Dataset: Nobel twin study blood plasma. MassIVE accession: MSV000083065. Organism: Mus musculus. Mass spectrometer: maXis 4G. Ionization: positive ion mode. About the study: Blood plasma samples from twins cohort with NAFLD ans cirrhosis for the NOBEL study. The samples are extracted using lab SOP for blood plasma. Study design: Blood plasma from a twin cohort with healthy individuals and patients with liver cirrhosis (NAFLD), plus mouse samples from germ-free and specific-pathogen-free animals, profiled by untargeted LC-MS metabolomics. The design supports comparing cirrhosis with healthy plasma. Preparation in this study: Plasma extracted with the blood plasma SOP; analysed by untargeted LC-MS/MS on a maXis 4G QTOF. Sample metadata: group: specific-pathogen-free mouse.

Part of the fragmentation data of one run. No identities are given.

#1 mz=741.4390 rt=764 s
mass/charge | rel. int.
184.073 | 0.29
185.077 | 0.05
224.985 | 0.05
225.040 | 0.06
299.062 | 0.19
308.295 | 0.05
343.014 | 0.05
344.976 | 0.05
429.089 | 0.06
575.506 | 0.04
598.490 | 0.06
601.508 | 0.06
739.546 | 0.07
741.437 | 1.00

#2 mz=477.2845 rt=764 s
mass/charge | rel. int.
121.015 | 0.12
123.120 | 0.07
140.044 | 0.05
153.056 | 0.06
169.085 | 0.06
171.014 | 0.05
223.117 | 0.10
363.167 | 0.05
412.707 | 0.06
421.231 | 0.12
435.796 | 0.05
451.545 | 0.05
475.401 | 0.10
477.286 | 1.00

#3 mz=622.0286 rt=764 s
mass/charge | rel. int.
179.070 | 0.02
248.942 | 0.02
252.267 | 0.04
254.929 | 0.02
264.270 | 0.44
265.266 | 0.07
282.279 | 0.07
331.952 | 0.03
540.008 | 0.09
586.591 | 0.03
604.604 | 0.25
605.612 | 0.12
619.415 | 0.03
622.028 | 1.00

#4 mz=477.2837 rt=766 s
mass/charge | rel. int.
85.104 | 0.10
123.039 | 0.05
152.060 | 0.05
161.133 | 0.04
163.109 | 0.04
221.105 | 0.07
224.105 | 0.04
363.172 | 0.08
419.230 | 0.08
421.179 | 0.04
434.302 | 0.05
475.252 | 0.06
475.392 | 0.05
477.284 | 1.00

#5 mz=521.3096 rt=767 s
mass/charge | rel. int.
81.073 | 0.03
109.067 | 0.03
143.114 | 0.03
167.109 | 0.03
184.076 | 0.04
199.105 | 0.03
223.067 | 0.04
301.062 | 0.05
335.225 | 0.04
415.038 | 0.03
519.259 | 0.04
519.285 | 0.03
519.326 | 0.04
521.312 | 1.00

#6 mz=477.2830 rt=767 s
mass/charge | rel. int.
123.043 | 0.06
173.013 | 0.06
211.098 | 0.07
224.116 | 0.06
255.124 | 0.06
287.062 | 0.06
345.154 | 0.07
363.182 | 0.07
365.159 | 0.06
420.232 | 0.07
434.312 | 0.09
475.340 | 0.09
475.392 | 0.14
477.285 | 1.00

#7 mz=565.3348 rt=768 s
mass/charge | rel. int.
123.044 | 0.03
281.297 | 0.03
282.282 | 0.21
283.282 | 0.07
299.313 | 0.07
309.330 | 0.08
310.311 | 0.20
311.313 | 0.06
313.314 | 0.03
327.333 | 0.07
453.218 | 0.03
529.509 | 0.03
563.284 | 0.04
565.335 | 1.00

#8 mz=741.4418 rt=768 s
mass/charge | rel. int.
184.074 | 0.18
225.042 | 0.06
239.097 | 0.08
263.232 | 0.05
299.060 | 0.20
301.056 | 0.05
326.963 | 0.06
429.096 | 0.05
503.109 | 0.06
601.526 | 0.05
605.549 | 0.06
739.427 | 0.05
739.551 | 0.17
741.442 | 1.00

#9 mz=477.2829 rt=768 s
mass/charge | rel. int.
121.018 | 0.07
137.010 | 0.06
137.140 | 0.04
153.070 | 0.06
177.010 | 0.04
195.075 | 0.04
197.106 | 0.04
251.039 | 0.06
253.105 | 0.08
309.100 | 0.04
421.247 | 0.04
432.780 | 0.04
459.344 | 0.05
477.284 | 1.00

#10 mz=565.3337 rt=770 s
mass/charge | rel. int.
80.063 | 0.03
165.057 | 0.04
179.139 | 0.04
237.115 | 0.04
243.082 | 0.05
281.296 | 0.14
282.172 | 0.04
282.279 | 0.37
283.280 | 0.03
299.143 | 0.04
309.327 | 0.12
310.309 | 0.31
311.315 | 0.04
565.334 | 1.00

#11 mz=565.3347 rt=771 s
mass/charge | rel. int.
97.068 | 0.02
264.266 | 0.03
281.299 | 0.05
282.280 | 0.23
283.273 | 0.04
299.303 | 0.05
309.155 | 0.03
309.326 | 0.08
310.308 | 0.21
311.317 | 0.06
327.337 | 0.03
480.050 | 0.02
493.245 | 0.03
565.333 | 1.00

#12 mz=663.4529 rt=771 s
mass/charge | rel. int.
209.078 | 0.18
327.080 | 0.38
369.354 | 0.29
383.137 | 0.33
384.146 | 0.18
439.203 | 0.46
495.268 | 0.63
551.330 | 0.59
552.330 | 0.18
553.353 | 0.20
607.386 | 0.46
661.441 | 0.20
661.481 | 0.19
663.452 | 1.00

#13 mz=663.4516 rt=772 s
mass/charge | rel. int.
147.114 | 0.11
251.048 | 0.19
327.081 | 0.56
383.144 | 0.24
439.198 | 0.46
440.207 | 0.17
495.266 | 1.00
496.260 | 0.23
497.272 | 0.13
551.328 | 0.33
607.396 | 0.55
608.391 | 0.12
661.436 | 0.18
663.453 | 0.69

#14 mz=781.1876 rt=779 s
mass/charge | rel. int.
86.099 | 0.02
125.001 | 0.07
146.985 | 0.02
184.074 | 1.00
185.079 | 0.02
267.000 | 0.02
281.049 | 0.01
285.013 | 0.02
299.062 | 0.01
355.070 | 0.02
371.105 | 0.03
372.102 | 0.02
693.983 | 0.04
781.189 | 0.31

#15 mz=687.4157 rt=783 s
mass/charge | rel. int.
184.073 | 0.08
209.076 | 0.06
367.262 | 0.06
381.183 | 0.07
450.793 | 0.06
466.305 | 0.07
527.835 | 0.07
569.268 | 0.06
617.504 | 0.06
618.523 | 0.07
627.015 | 0.06
685.436 | 0.26
685.634 | 0.09
687.414 | 1.00

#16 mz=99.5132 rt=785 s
mass/charge | rel. int.
79.998 | 0.04
83.999 | 0.03
88.005 | 0.36
89.003 | 0.18
92.948 | 0.02
97.011 | 1.00
98.008 | 0.25

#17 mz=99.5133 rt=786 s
mass/charge | rel. int.
76.937 | 0.05
79.000 | 0.09
79.997 | 0.02
83.997 | 0.13
84.951 | 0.02
84.994 | 0.02
88.006 | 0.49
89.004 | 0.22
93.000 | 0.03
97.010 | 1.00
98.007 | 0.23

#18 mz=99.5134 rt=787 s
mass/charge | rel. int.
76.936 | 0.02
79.000 | 0.07
79.999 | 0.04
88.005 | 0.82
89.003 | 0.26
90.004 | 0.02
91.966 | 0.02
93.002 | 0.02
97.011 | 1.00
98.008 | 0.39

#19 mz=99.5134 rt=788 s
mass/charge | rel. int.
76.936 | 0.02
79.000 | 0.11
79.997 | 0.15
83.996 | 0.01
88.006 | 0.58
89.003 | 0.30
90.005 | 0.02
93.003 | 0.03
97.011 | 1.00
98.008 | 0.43

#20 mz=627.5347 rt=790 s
mass/charge | rel. int.
85.101 | 0.14
95.087 | 0.08
107.089 | 0.07
131.088 | 0.07
203.180 | 0.07
253.102 | 0.10
264.984 | 0.07
295.156 | 0.11
341.303 | 0.19
342.303 | 0.09
413.036 | 0.08
497.235 | 0.08
623.789 | 0.08
627.531 | 1.00

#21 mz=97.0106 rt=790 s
mass/charge | rel. int.
79.001 | 0.18
79.999 | 0.11
84.944 | 0.09
88.006 | 0.92
89.003 | 0.07
93.003 | 0.08
97.010 | 1.00

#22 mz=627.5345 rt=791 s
mass/charge | rel. int.
91.054 | 0.10
107.086 | 0.11
108.121 | 0.07
131.089 | 0.07
133.100 | 0.07
138.014 | 0.07
173.140 | 0.07
341.305 | 0.15
342.309 | 0.10
456.073 | 0.07
523.502 | 0.07
625.346 | 0.07
625.946 | 0.07
627.532 | 1.00

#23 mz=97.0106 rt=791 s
mass/charge | rel. int.
78.999 | 0.35
83.998 | 0.13
84.950 | 0.09
88.005 | 0.36
88.985 | 0.04
97.011 | 1.00

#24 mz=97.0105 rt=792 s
mass/charge | rel. int.
85.950 | 0.13
88.001 | 0.06
89.003 | 0.08
93.004 | 0.08
97.011 | 1.00

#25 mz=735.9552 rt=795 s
mass/charge | rel. int.
84.045 | 0.10
138.053 | 0.15
144.069 | 0.14
184.077 | 0.23
186.075 | 0.24
187.089 | 0.10
197.047 | 0.10
204.087 | 1.00
264.270 | 0.49
265.272 | 0.15
272.072 | 0.15
290.087 | 0.26
308.099 | 0.12
618.622 | 0.11

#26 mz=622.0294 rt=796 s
mass/charge | rel. int.
181.014 | 0.03
204.972 | 0.03
227.933 | 0.03
243.944 | 0.05
245.935 | 0.03
267.940 | 0.05
311.948 | 0.03
331.954 | 0.04
332.938 | 0.04
333.945 | 0.03
373.967 | 0.03
393.973 | 0.05
540.016 | 0.15
622.030 | 1.00

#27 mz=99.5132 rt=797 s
mass/charge | rel. int.
79.000 | 0.16
79.999 | 0.08
83.998 | 0.07
88.005 | 0.84
89.003 | 0.26
90.005 | 0.01
93.002 | 0.04
94.001 | 0.02
97.011 | 1.00
97.067 | 0.01
97.984 | 0.01
98.007 | 0.55

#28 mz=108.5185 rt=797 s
mass/charge | rel. int.
74.997 | 0.06
76.003 | 0.08
80.944 | 0.03
87.008 | 0.24
88.005 | 0.44
89.008 | 0.21
93.001 | 0.08
96.012 | 0.08
97.009 | 0.55
98.015 | 1.00
104.084 | 0.04
104.998 | 0.05
106.016 | 0.07
107.017 | 0.11

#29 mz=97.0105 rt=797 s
mass/charge | rel. int.
83.998 | 0.09
87.005 | 0.04
88.004 | 0.58
88.028 | 0.03
89.001 | 0.04
97.011 | 1.00

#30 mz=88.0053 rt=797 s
mass/charge | rel. int.
77.941 | 0.20
78.004 | 0.24
84.000 | 0.25
85.007 | 0.16
88.006 | 1.00

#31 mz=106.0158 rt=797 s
mass/charge | rel. int.
78.932 | 0.13
83.929 | 0.13
84.995 | 0.15
89.004 | 0.52
97.011 | 0.15
98.009 | 1.00
106.016 | 0.15

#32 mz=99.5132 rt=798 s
mass/charge | rel. int.
79.000 | 0.15
79.998 | 0.05
83.997 | 0.06
84.993 | 0.02
88.005 | 0.58
89.003 | 0.30
93.122 | 0.01
97.011 | 1.00
98.008 | 0.47

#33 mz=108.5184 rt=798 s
mass/charge | rel. int.
78.003 | 0.07
79.000 | 0.12
83.063 | 0.11
85.009 | 0.07
87.006 | 0.37
88.005 | 0.32
89.012 | 0.09
96.013 | 0.23
97.011 | 0.56
97.986 | 0.07
98.015 | 1.00
105.021 | 0.08
106.014 | 0.16
107.017 | 0.20

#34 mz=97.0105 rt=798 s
mass/charge | rel. int.
77.999 | 0.06
78.998 | 0.05
84.947 | 0.12
86.001 | 0.06
88.006 | 0.47
88.105 | 0.06
89.075 | 0.02
89.954 | 0.04
94.019 | 0.07
97.010 | 1.00

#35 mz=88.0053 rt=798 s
mass/charge | rel. int.
78.999 | 1.00
84.925 | 0.73
85.007 | 0.86
88.009 | 0.84

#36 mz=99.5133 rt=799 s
mass/charge | rel. int.
79.000 | 0.17
79.997 | 0.04
83.997 | 0.06
84.995 | 0.02
87.005 | 0.01
88.005 | 0.68
89.003 | 0.23
93.004 | 0.02
97.011 | 1.00
98.008 | 0.41

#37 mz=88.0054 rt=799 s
mass/charge | rel. int.
79.001 | 0.18
84.001 | 0.37
85.010 | 0.29
88.006 | 1.00

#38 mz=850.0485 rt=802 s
mass/charge | rel. int.
184.076 | 0.08
245.940 | 0.07
265.275 | 0.08
380.927 | 0.07
446.808 | 0.06
523.964 | 0.09
583.816 | 0.06
646.620 | 0.06
675.979 | 0.06
692.763 | 0.06
747.036 | 0.06
807.999 | 1.00
808.999 | 0.14
850.046 | 0.11

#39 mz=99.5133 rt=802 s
mass/charge | rel. int.
78.000 | 0.03
79.001 | 0.03
79.997 | 0.04
82.996 | 0.02
87.005 | 0.55
88.006 | 0.41
88.934 | 0.01
89.005 | 0.18
90.125 | 0.02
90.949 | 0.02
93.002 | 0.04
96.011 | 0.42
97.011 | 1.00
98.008 | 0.28

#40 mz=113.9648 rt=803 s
mass/charge | rel. int.
80.996 | 0.09
81.997 | 0.16
85.995 | 0.15
90.003 | 0.30
90.950 | 0.37
91.003 | 0.29
92.001 | 0.12
94.003 | 0.09
99.007 | 0.23
100.003 | 0.17
103.009 | 0.09
108.013 | 0.33
110.013 | 0.08
113.964 | 1.00

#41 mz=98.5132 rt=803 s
mass/charge | rel. int.
78.000 | 0.22
79.001 | 0.05
82.996 | 0.03
83.916 | 0.04
87.005 | 1.00
87.072 | 0.04
88.005 | 0.43
88.024 | 0.11
89.004 | 0.05
93.005 | 0.03
95.015 | 0.03
95.990 | 0.03
96.012 | 0.64
97.011 | 0.72

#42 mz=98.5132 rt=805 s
mass/charge | rel. int.
77.004 | 0.03
78.000 | 0.21
78.999 | 0.06
79.017 | 0.03
86.008 | 0.06
87.005 | 0.95
87.068 | 0.02
88.005 | 0.24
88.025 | 0.06
89.002 | 0.03
90.946 | 0.05
95.012 | 0.05
96.010 | 1.00
97.011 | 0.44

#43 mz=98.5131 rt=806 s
mass/charge | rel. int.
77.001 | 0.03
78.000 | 0.08
79.001 | 0.07
79.031 | 0.02
82.998 | 0.02
84.000 | 0.02
86.008 | 0.07
87.006 | 1.00
88.005 | 0.13
89.007 | 0.02
90.947 | 0.05
95.013 | 0.02
96.010 | 0.73
97.010 | 0.33

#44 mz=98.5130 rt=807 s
mass/charge | rel. int.
78.000 | 0.16
79.019 | 0.01
82.998 | 0.03
86.008 | 0.02
86.975 | 0.02
87.005 | 1.00
87.030 | 0.01
87.090 | 0.02
88.006 | 0.13
89.003 | 0.02
90.949 | 0.02
95.012 | 0.03
96.010 | 0.81
97.011 | 0.18

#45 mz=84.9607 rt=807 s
mass/charge | rel. int.
84.961 | 1.00

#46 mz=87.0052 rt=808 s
mass/charge | rel. int.
77.002 | 0.10
77.974 | 0.02
78.000 | 0.11
85.005 | 0.03
87.005 | 1.00

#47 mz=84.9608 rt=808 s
mass/charge | rel. int.
80.510 | 0.02
84.961 | 1.00

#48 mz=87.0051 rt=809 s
mass/charge | rel. int.
77.002 | 1.00
78.000 | 0.54
79.944 | 0.20
87.006 | 0.96

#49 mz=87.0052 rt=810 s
mass/charge | rel. int.
75.012 | 0.24
77.006 | 0.58
77.999 | 0.19
80.932 | 0.06
87.004 | 1.00

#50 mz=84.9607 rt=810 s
mass/charge | rel. int.
79.999 | 0.06
84.961 | 1.00

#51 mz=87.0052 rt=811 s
mass/charge | rel. int.
77.002 | 0.73
78.000 | 0.37
84.016 | 0.18
87.006 | 1.00

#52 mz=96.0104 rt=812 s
mass/charge | rel. int.
77.004 | 0.05
77.997 | 0.07
85.008 | 0.21
86.006 | 0.18
87.005 | 1.00
87.055 | 0.04
92.998 | 0.06
94.013 | 0.07
96.011 | 0.52

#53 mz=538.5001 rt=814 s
mass/charge | rel. int.
128.893 | 0.09
214.924 | 0.13
232.932 | 0.13
247.932 | 0.09
307.804 | 0.10
350.970 | 0.11
448.763 | 0.10
472.069 | 0.10
475.181 | 0.09
485.474 | 0.10
498.492 | 0.72
507.500 | 1.00
510.001 | 0.11
519.003 | 0.14

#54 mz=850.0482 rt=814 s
mass/charge | rel. int.
154.998 | 0.04
175.987 | 0.04
230.886 | 0.04
246.921 | 0.05
257.965 | 0.04
299.929 | 0.04
319.934 | 0.04
339.941 | 0.04
431.962 | 0.04
543.964 | 0.10
675.973 | 0.05
808.002 | 1.00
809.002 | 0.27
850.045 | 0.18

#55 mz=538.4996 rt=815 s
mass/charge | rel. int.
175.988 | 0.19
266.916 | 0.19
326.875 | 0.12
371.328 | 0.12
395.488 | 0.12
432.902 | 0.13
466.263 | 0.16
488.732 | 0.15
498.495 | 0.92
498.991 | 0.19
507.498 | 1.00
507.995 | 0.28
516.505 | 0.13
518.993 | 0.21

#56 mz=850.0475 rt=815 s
mass/charge | rel. int.
164.964 | 0.04
175.985 | 0.04
227.926 | 0.07
236.961 | 0.05
245.936 | 0.07
254.969 | 0.05
299.933 | 0.04
411.945 | 0.05
431.947 | 0.05
563.961 | 0.04
675.979 | 0.06
808.002 | 1.00
809.001 | 0.20
850.048 | 0.25

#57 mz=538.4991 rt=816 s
mass/charge | rel. int.
133.969 | 0.13
185.953 | 0.12
250.916 | 0.14
395.483 | 0.13
468.835 | 0.11
471.520 | 0.12
489.485 | 0.10
489.803 | 0.13
498.496 | 0.88
499.006 | 0.10
507.496 | 1.00
508.001 | 0.12
519.005 | 0.15
520.249 | 0.10

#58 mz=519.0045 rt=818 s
mass/charge | rel. int.
112.928 | 0.08
197.047 | 0.08
216.039 | 0.09
250.941 | 0.08
270.920 | 0.08
391.785 | 0.09
414.788 | 0.08
441.981 | 0.08
442.483 | 0.09
455.291 | 0.10
493.795 | 0.10
498.493 | 0.78
507.500 | 1.00
507.998 | 0.14

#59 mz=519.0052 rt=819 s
mass/charge | rel. int.
192.952 | 0.17
202.897 | 0.14
312.266 | 0.15
329.890 | 0.13
401.790 | 0.22
414.308 | 0.13
444.310 | 0.15
471.763 | 0.17
472.493 | 0.15
498.514 | 0.26
498.999 | 0.14
500.796 | 0.13
507.494 | 1.00
507.999 | 0.20

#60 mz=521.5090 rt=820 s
mass/charge | rel. int.
188.917 | 0.12
248.899 | 0.22
276.879 | 0.12
342.918 | 0.12
389.330 | 0.14
442.481 | 0.15
447.317 | 0.12
451.492 | 0.33
455.843 | 0.13
465.731 | 0.15
496.042 | 0.12
498.492 | 0.60
507.497 | 1.00
519.010 | 0.12

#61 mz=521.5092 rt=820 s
mass/charge | rel. int.
166.034 | 0.13
265.161 | 0.12
416.322 | 0.14
429.375 | 0.14
451.495 | 0.13
451.814 | 0.14
451.985 | 0.21
480.492 | 0.13
483.799 | 0.12
498.492 | 1.00
498.998 | 0.21
507.496 | 0.93
508.004 | 0.17
508.493 | 0.13

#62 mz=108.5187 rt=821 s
mass/charge | rel. int.
77.003 | 0.03
78.000 | 0.22
81.939 | 0.04
82.998 | 0.06
86.008 | 0.15
87.005 | 1.00
90.108 | 0.02
95.013 | 0.06
96.010 | 0.58
98.021 | 0.02
99.029 | 0.02
99.947 | 0.05
104.019 | 0.03
105.015 | 0.03

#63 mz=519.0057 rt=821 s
mass/charge | rel. int.
249.905 | 0.14
354.767 | 0.18
384.433 | 0.16
406.872 | 0.17
435.668 | 0.16
442.485 | 0.20
449.775 | 0.18
451.482 | 0.26
480.493 | 0.32
498.496 | 1.00
507.500 | 0.43
507.994 | 0.15
509.931 | 0.15
516.509 | 0.19

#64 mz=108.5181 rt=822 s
mass/charge | rel. int.
77.004 | 0.04
78.000 | 0.39
82.998 | 0.05
86.008 | 0.18
87.005 | 1.00
87.056 | 0.02
88.006 | 0.02
90.946 | 0.02
92.003 | 0.02
95.010 | 0.05
96.010 | 0.86
96.999 | 0.04
98.014 | 0.05
99.017 | 0.05

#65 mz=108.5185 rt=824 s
mass/charge | rel. int.
77.000 | 0.02
78.000 | 0.12
79.995 | 0.01
82.998 | 0.04
86.008 | 0.09
87.005 | 1.00
90.902 | 0.03
92.952 | 0.01
95.016 | 0.06
96.010 | 0.34
98.017 | 0.03
99.947 | 0.05
103.023 | 0.01
105.016 | 0.02

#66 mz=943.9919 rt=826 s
mass/charge | rel. int.
227.044 | 0.16
377.695 | 0.15
481.342 | 0.18
539.066 | 0.17
603.735 | 0.14
646.533 | 0.15
698.899 | 0.16
723.537 | 0.15
780.692 | 0.14
828.988 | 0.14
833.628 | 0.19
923.005 | 0.15
938.664 | 0.17
943.988 | 1.00

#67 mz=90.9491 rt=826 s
mass/charge | rel. int.
77.999 | 0.10
79.003 | 0.18
79.020 | 0.25
80.999 | 0.08
81.939 | 0.15
85.010 | 0.15
86.021 | 0.11
87.004 | 0.51
87.931 | 0.11
88.005 | 0.35
88.024 | 1.00
89.003 | 0.31

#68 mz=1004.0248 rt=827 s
mass/charge | rel. int.
222.865 | 0.11
292.957 | 0.09
482.334 | 0.07
587.810 | 0.08
694.573 | 0.07
700.367 | 0.07
711.712 | 0.08
746.489 | 0.07
760.572 | 0.07
778.225 | 0.10
944.002 | 1.00
944.988 | 0.41
945.075 | 0.08
945.978 | 0.09

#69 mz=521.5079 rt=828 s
mass/charge | rel. int.
208.888 | 0.11
246.829 | 0.12
250.912 | 0.12
390.286 | 0.11
405.917 | 0.12
435.742 | 0.11
451.487 | 0.29
473.304 | 0.11
498.490 | 1.00
498.991 | 0.17
500.488 | 0.11
507.497 | 0.94
508.000 | 0.20
509.999 | 0.14

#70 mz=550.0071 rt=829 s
mass/charge | rel. int.
115.960 | 0.34
133.970 | 0.19
151.981 | 0.07
470.978 | 0.09
510.009 | 0.06
519.011 | 0.06
519.503 | 0.09
526.001 | 0.10
526.508 | 0.16
526.992 | 1.00
527.497 | 0.49
527.991 | 0.16
536.993 | 0.13
537.500 | 0.07

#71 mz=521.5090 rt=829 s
mass/charge | rel. int.
95.012 | 0.22
202.090 | 0.23
261.929 | 0.21
332.804 | 0.22
364.909 | 0.26
431.988 | 0.24
480.481 | 0.27
488.504 | 0.26
489.499 | 0.25
489.690 | 0.33
498.498 | 0.39
499.001 | 0.30
507.500 | 1.00
510.499 | 0.23

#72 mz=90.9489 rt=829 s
mass/charge | rel. int.
77.017 | 0.11
79.021 | 0.16
87.006 | 1.00
88.008 | 0.98
88.022 | 0.57
89.001 | 0.29
90.946 | 0.09

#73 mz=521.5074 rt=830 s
mass/charge | rel. int.
276.826 | 0.11
316.829 | 0.11
325.944 | 0.11
358.910 | 0.11
395.972 | 0.11
404.493 | 0.11
429.525 | 0.16
457.109 | 0.12
462.326 | 0.11
498.223 | 0.12
498.497 | 1.00
498.996 | 0.30
507.498 | 0.92
507.992 | 0.14

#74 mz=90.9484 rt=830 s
mass/charge | rel. int.
75.011 | 0.06
77.016 | 0.24
78.000 | 0.19
78.955 | 0.06
78.989 | 0.10
79.019 | 0.10
79.928 | 0.06
82.999 | 0.10
86.020 | 0.54
87.005 | 0.37
88.006 | 1.00
88.025 | 0.85
89.002 | 0.09
90.949 | 0.19

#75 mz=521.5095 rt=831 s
mass/charge | rel. int.
358.761 | 0.21
371.785 | 0.21
373.357 | 0.18
387.781 | 0.19
402.056 | 0.16
403.794 | 0.16
429.777 | 0.16
444.237 | 0.18
447.346 | 0.18
451.491 | 0.32
498.498 | 0.43
498.990 | 0.24
507.493 | 1.00
507.991 | 0.27

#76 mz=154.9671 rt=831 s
mass/charge | rel. int.
113.965 | 1.00
115.967 | 0.15
125.940 | 0.14
126.963 | 0.19
130.962 | 0.18
131.037 | 0.13
131.950 | 0.20
131.975 | 0.18
136.938 | 0.13
140.002 | 0.12
140.040 | 0.19
144.969 | 0.18
145.019 | 0.13
148.980 | 0.34

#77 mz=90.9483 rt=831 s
mass/charge | rel. int.
75.997 | 0.10
77.999 | 0.12
79.001 | 0.09
79.018 | 0.29
86.021 | 0.16
87.006 | 1.00
88.007 | 0.46
88.023 | 0.67

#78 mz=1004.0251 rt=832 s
mass/charge | rel. int.
81.062 | 0.06
86.098 | 0.06
115.038 | 0.06
475.464 | 0.06
484.943 | 0.06
678.781 | 0.08
798.115 | 0.10
807.572 | 0.06
876.920 | 0.10
921.991 | 0.07
943.993 | 1.00
944.921 | 0.08
945.019 | 0.18
945.977 | 0.10

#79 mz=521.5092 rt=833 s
mass/charge | rel. int.
221.857 | 0.11
230.893 | 0.10
249.783 | 0.13
290.322 | 0.10
315.811 | 0.10
365.196 | 0.10
451.490 | 0.19
452.990 | 0.10
465.846 | 0.11
498.512 | 0.17
498.989 | 0.16
499.500 | 0.10
507.494 | 1.00
508.502 | 0.17

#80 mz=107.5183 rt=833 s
mass/charge | rel. int.
75.010 | 0.23
77.001 | 0.20
82.001 | 0.25
84.017 | 0.44
85.009 | 0.22
86.009 | 0.93
87.007 | 0.18
88.932 | 0.21
93.021 | 1.00
96.004 | 0.41
97.029 | 0.18
97.990 | 0.18
104.030 | 0.30
105.035 | 0.21

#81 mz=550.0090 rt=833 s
mass/charge | rel. int.
115.960 | 0.60
133.969 | 0.20
229.919 | 0.08
471.486 | 0.07
496.462 | 0.07
526.002 | 0.05
526.497 | 0.14
526.991 | 1.00
527.489 | 0.22
527.995 | 0.11
529.504 | 0.05
537.000 | 0.17
537.994 | 0.06
540.502 | 0.06

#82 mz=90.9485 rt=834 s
mass/charge | rel. int.
78.997 | 0.13
79.021 | 0.45
84.946 | 0.18
86.018 | 0.18
87.005 | 1.00
88.005 | 0.62
88.024 | 0.70
89.001 | 0.19
90.950 | 0.13

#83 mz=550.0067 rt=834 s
mass/charge | rel. int.
115.960 | 0.51
133.971 | 0.11
151.984 | 0.07
247.933 | 0.08
248.911 | 0.07
470.989 | 0.06
509.983 | 0.06
526.504 | 0.12
526.991 | 1.00
527.498 | 0.21
527.992 | 0.11
537.000 | 0.09
537.501 | 0.10
538.499 | 0.06

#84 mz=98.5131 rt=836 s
mass/charge | rel. int.
78.000 | 0.13
79.018 | 0.03
81.963 | 0.02
83.001 | 0.06
87.005 | 1.00
87.954 | 0.03
89.005 | 0.01
90.948 | 0.01
95.012 | 0.04
96.010 | 0.83
97.010 | 0.05

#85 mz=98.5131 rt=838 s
mass/charge | rel. int.
77.004 | 0.02
78.000 | 0.27
82.996 | 0.03
86.009 | 0.08
86.902 | 0.03
87.005 | 1.00
88.007 | 0.05
88.023 | 0.05
89.941 | 0.04
89.967 | 0.02
95.013 | 0.04
96.011 | 0.91
97.008 | 0.13

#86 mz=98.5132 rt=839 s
mass/charge | rel. int.
77.999 | 0.13
78.999 | 0.02
86.009 | 0.02
87.005 | 1.00
87.069 | 0.02
88.007 | 0.04
88.951 | 0.02
89.963 | 0.02
89.991 | 0.02
95.012 | 0.04
96.010 | 0.94
97.012 | 0.08

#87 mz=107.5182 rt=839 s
mass/charge | rel. int.
77.001 | 0.13
78.000 | 0.10
84.015 | 0.08
85.008 | 0.10
85.988 | 0.13
86.008 | 1.00
87.006 | 0.10
93.021 | 0.33
94.027 | 0.11
95.014 | 0.20
96.010 | 0.21
98.945 | 0.12
99.015 | 0.11
105.932 | 0.09

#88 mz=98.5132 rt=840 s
mass/charge | rel. int.
78.000 | 0.13
82.995 | 0.03
85.993 | 0.02
86.009 | 0.03
87.005 | 1.00
87.074 | 0.02
87.085 | 0.01
89.943 | 0.02
89.969 | 0.01
90.947 | 0.01
91.960 | 0.01
95.012 | 0.03
96.011 | 0.58
97.010 | 0.01

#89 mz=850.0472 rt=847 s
mass/charge | rel. int.
185.947 | 0.05
227.926 | 0.05
236.956 | 0.05
245.937 | 0.05
248.916 | 0.05
299.924 | 0.06
563.965 | 0.05
655.979 | 0.05
675.984 | 0.06
808.000 | 1.00
808.189 | 0.05
809.007 | 0.22
810.018 | 0.09
850.045 | 0.26

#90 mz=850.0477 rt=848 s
mass/charge | rel. int.
215.968 | 0.05
216.954 | 0.04
229.936 | 0.04
243.940 | 0.05
244.923 | 0.05
245.944 | 0.10
299.933 | 0.04
451.954 | 0.04
543.962 | 0.06
683.357 | 0.04
807.998 | 1.00
808.994 | 0.21
810.024 | 0.05
850.054 | 0.23

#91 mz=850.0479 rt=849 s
mass/charge | rel. int.
153.002 | 0.03
227.929 | 0.05
236.959 | 0.04
248.918 | 0.05
320.932 | 0.03
339.933 | 0.04
412.916 | 0.03
471.964 | 0.03
523.945 | 0.04
655.980 | 0.05
766.788 | 0.03
808.000 | 1.00
809.008 | 0.15
811.108 | 0.03
